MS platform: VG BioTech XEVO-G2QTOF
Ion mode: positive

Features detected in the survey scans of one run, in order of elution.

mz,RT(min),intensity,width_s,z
921.569,0.82,3.8e2,1,-
922.563,0.82,3.7e2,1,-
1214.417,0.82,3.6e2,1,1
548.722,0.82,2.8e2,1,-
1046.495,0.82,6.5e2,1,-
1005.519,0.82,5.4e2,1,-
714.652,0.82,2.7e2,1,-
966.529,0.82,5.0e2,1,-
670.849,0.82,4.8e2,0,-
1130.466,0.82,4.5e2,1,1
1090.469,0.82,3.8e2,2,-
798.611,0.82,3.8e2,2,-
526.756,0.82,3.3e2,1,-
1217.424,0.82,3.1e2,1,1
1258.408,0.82,2.9e2,1,-
459.769,0.82,4.1e2,1,-
132.128,0.82,3.7e2,1,-
716.618,0.82,5.0e2,2,-
882.570,0.82,4.2e2,1,-
543.728,0.83,5.1e2,1,-
634.661,0.83,4.3e2,1,-
800.580,0.83,4.1e2,1,-
376.802,0.83,3.1e2,1,-
1216.419,0.83,2.8e2,1,-
502.906,0.83,6.3e2,1,-
672.840,0.83,5.4e2,1,-
718.623,0.83,4.0e2,1,-
517.814,0.83,2.7e2,1,-
210.883,0.83,5.1e2,2,-
601.759,0.83,3.9e2,1,-
714.645,0.83,2.7e2,1,-
382.775,0.83,6.1e2,1,-
464.731,0.83,6.0e2,1,-
418.737,0.83,5.9e2,1,-
280.817,0.83,3.7e2,1,-
231.987,0.83,3.4e2,1,-
672.821,0.83,3.1e2,1,-
532.693,0.83,4.6e2,1,-
550.701,0.83,3.6e2,1,-
418.729,0.84,5.4e2,1,-
